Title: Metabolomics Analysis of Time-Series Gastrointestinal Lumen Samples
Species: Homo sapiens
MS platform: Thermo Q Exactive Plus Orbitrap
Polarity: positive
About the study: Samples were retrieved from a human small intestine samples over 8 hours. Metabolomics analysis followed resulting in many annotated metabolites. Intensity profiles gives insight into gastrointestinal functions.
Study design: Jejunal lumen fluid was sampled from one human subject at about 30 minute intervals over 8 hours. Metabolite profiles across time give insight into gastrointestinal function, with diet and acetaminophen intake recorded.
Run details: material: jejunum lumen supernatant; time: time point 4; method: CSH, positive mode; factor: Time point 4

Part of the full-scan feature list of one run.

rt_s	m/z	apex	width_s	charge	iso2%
35	460.2710	2.6e5	3	-	-
35	465.3343	1.7e5	2	1	-
36	330.2652	7.9e5	2	-	-
36	384.2760	7.2e5	2	1	-
36	431.2196	4.0e5	2	-	-
36	552.3318	2.5e5	2	-	-
36	267.1239	2.2e5	2	-	-
36	254.2124	2.2e5	1	-	-
36	382.2602	2.0e5	3	-	-
36	480.3341	1.6e5	1	-	-
36	481.3654	7.3e5	4	-	-
36	236.1686	4.7e5	5	-	-
36	366.2654	4.7e5	3	1	-
36	918.6131	4.7e5	1	2	-
36	354.2650	3.5e5	3	-	-
36	536.3369	3.5e5	3	1	-
36	1143.7732	3.1e5	1	-	-
36	534.3214	2.6e5	2	-	-
36	381.3124	2.6e5	3	-	-
36	635.3744	2.6e5	2	-	-
36	493.3653	2.3e5	3	-	-
36	1144.2746	2.0e5	2	-	-
36	167.1550	1.9e5	3	-	-
36	224.9123	1.9e5	3	-	-
36	225.1566	1.7e5	3	-	-
36	201.1645	1.5e5	3	-	-
36	940.5960	1.2e5	3	-	-
37	287.1503	4.7e5	3	-	-
37	319.1919	2.8e5	2	-	-
37	965.5852	1.9e5	3	-	-
37	243.1238	1.2e5	2	-	-
37	288.1818	1.2e5	3	-	-
37	332.2080	6.4e5	2	-	-
37	494.2870	6.1e5	4	1	-
37	556.2582	3.4e5	3	-	-
37	260.1508	1.9e5	3	-	-
37	506.3501	1.6e5	2	-	-
37	346.2601	1.5e5	5	-	-
37	624.2458	1.5e5	3	-	-
38	219.1388	3.0e5	2	-	-
38	307.1915	1.7e5	2	-	-
38	318.2288	1.3e5	3	-	-
38	532.3045	1.3e5	3	-	-
38	956.5604	1.0e5	3	-	-
38	944.6973	7.7e5	2	-	-
38	537.4281	6.0e5	4	1	-
38	214.1489	5.1e5	12	-	-
38	230.4011	4.8e5	2	-	-
38	523.4129	3.8e5	3	-	-
38	959.5687	3.2e5	4	1	-
38	230.6520	2.9e5	3	-	-
38	496.3672	1.9e5	5	-	-
38	123.8429	1.8e5	3	-	-
39	551.4442	6.8e5	4	1	-
39	484.3651	5.7e5	2	1	-
39	456.3698	5.1e5	2	-	-
39	478.2486	4.7e5	2	-	-
39	488.2707	4.5e5	3	1	-
39	149.0239	3.5e5	6	-	-
39	693.9547	2.9e5	1	2	-
39	142.0044	2.9e5	26	-	-
39	327.0095	1.2e5	2	-	-
39	140.9978	1.2e5	3	-	-
39	512.3366	2.9e5	2	-	-
40	272.2594	2.6e5	2	-	-
40	462.2633	2.5e5	3	-	-
40	311.1275	1.7e5	1	-	-
40	356.2451	1.3e5	2	-	-
40	364.2345	1.7e5	2	-	-
41	442.3178	7.8e5	1	1	-
41	508.3654	5.0e5	2	1	-
41	214.0342	4.4e5	6	-	-
41	414.2864	3.4e5	2	-	-
41	358.2966	2.3e5	3	-	-
41	525.3921	2.2e5	3	-	-
41	277.2172	2.2e5	2	-	-
41	341.1972	2.2e5	1	-	-
41	335.2205	2.0e5	2	-	-
41	313.2383	1.6e5	1	-	-
41	196.1599	1.5e5	19	-	-
41	295.2281	1.4e5	1	-	-
41	390.2649	1.2e5	4	-	-
41	490.3550	1.1e5	2	-	-
41	538.3521	1.0e5	2	-	-
41	318.1923	1.9e5	2	-	-
41	460.2712	1.8e5	6	1	-
42	465.3051	4.2e5	2	-	-
42	214.1499	3.9e5	5	-	-
42	249.2068	2.8e5	2	-	-
42	172.1702	2.1e5	2	-	-
42	470.3858	1.6e5	2	-	-
42	256.2282	1.5e5	4	-	-
42	166.0981	1.0e5	9	-	-
42	484.3651	7.3e5	2	1	-
42	135.1020	5.7e5	2	-	-
42	318.3015	1.4e5	2	-	-
42	196.1620	1.3e5	19	-	-
42	294.2652	1.1e5	1	-	-
43	437.3756	1.8e5	3	-	-
43	415.3183	1.8e5	3	-	-
